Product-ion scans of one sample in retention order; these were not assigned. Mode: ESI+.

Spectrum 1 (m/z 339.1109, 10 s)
large [> 20 %]: 337.1057
small [≤ 20 %]: 105.0353,163.0746,215.0234,258.9636,277.9084,290.8955,295.9181,308.9088,313.9286,326.9188,339.1137

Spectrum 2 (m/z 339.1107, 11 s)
large [> 20 %]: 337.1043
small [≤ 20 %]: 105.0327,163.0765,221.9204,230.9265,252.9177,260.9137,269.9167,290.8970,291.8940,294.9203,295.9178,299.9034,308.9064,313.9226,314.9172,331.2167

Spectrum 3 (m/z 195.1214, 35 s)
large [> 20 %]: 100.0767,151.1233
small [≤ 20 %]: 96.0460,97.0798,98.0611,107.0533,112.9914,120.0835,121.0864,124.0775,125.0718,134.0965,137.1053,147.0925,148.1114,149.1069,177.1041,179.1157

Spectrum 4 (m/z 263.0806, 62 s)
large [> 20 %]: 261.1313
small [≤ 20 %]: 86.0975,132.0807,137.0605,144.0804,146.0610,159.0923,170.0599,199.0636,217.0756

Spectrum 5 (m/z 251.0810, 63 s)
large [> 20 %]: 143.0738,144.0807,158.0970,168.0811,169.0876,172.0758,196.0757,214.0873,234.9522
small [≤ 20 %]: 130.0641,132.0809,145.0833,154.0656,156.0812,160.0761,174.0929,184.0755,232.0975

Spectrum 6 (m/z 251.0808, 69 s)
large [> 20 %]: 132.0815,143.0721,144.0809,154.0661,158.0966,160.0757,168.0808,169.0860,172.0761,181.0368,196.0754,214.0862,234.9512
small [≤ 20 %]: 145.0836,156.0802,163.0282,167.0726,232.0993

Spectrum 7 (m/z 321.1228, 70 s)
large [> 20 %]: 144.0811
small [≤ 20 %]: 84.0825,110.0710,130.0651,145.0176,145.0835,156.0788,163.0278,174.0751,181.0389,185.1066,239.0239,251.0791,257.0292,276.1227,303.0131,303.1428,319.1327

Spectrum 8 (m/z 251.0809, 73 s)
large [> 20 %]: 143.0735,144.0812,158.0967,163.0291,168.0811,169.0858,172.0758,196.0762,214.0863,234.9519
small [≤ 20 %]: 130.0643,132.0812,154.0669,156.0813,159.0992,160.0742,181.0375,232.0973

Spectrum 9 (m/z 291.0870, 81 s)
large [> 20 %]: 84.0815,123.0442,139.0393,147.0437,259.1159
small [≤ 20 %]: 105.0353,119.0488,132.0820,136.0769,146.0600,161.0604,179.0700,197.0134,202.0185,207.0655,210.0435,238.0411,282.0302

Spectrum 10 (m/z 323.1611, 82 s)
large [> 20 %]: 144.0815,233.0368,246.0443,261.0313,279.9963,303.1420,308.0261
small [≤ 20 %]: 145.0863,156.0810,223.0955,223.1406,225.1086,232.0293,260.0229,264.0026,265.0096,295.0199,321.1559

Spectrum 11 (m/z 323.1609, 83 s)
large [> 20 %]: 144.0811,233.0361,246.0451,261.0331,279.9952,303.1421,308.0273
small [≤ 20 %]: 223.0946,223.1413,225.1110,232.0279,260.0244,264.0033,265.0107,279.0252,295.0200,304.1439,321.1520

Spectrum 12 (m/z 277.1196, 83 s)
large [> 20 %]: 144.0814,234.9518,252.9599
small [≤ 20 %]: 84.0823,130.0664,132.0473,146.0609,156.0818,162.0542,168.0800,183.0332,186.0907,216.9424,235.9507,236.9483,245.0341,259.1169,277.1207

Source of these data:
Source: Homo sapiens
Mass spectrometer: impact
Material: feces
Clinical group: healthy
Extract: methanol-water (1:1)
Method: C18 reverse phase, positive ESI, Bruker Maxis Impact
Data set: SEED Grants - - Fecal
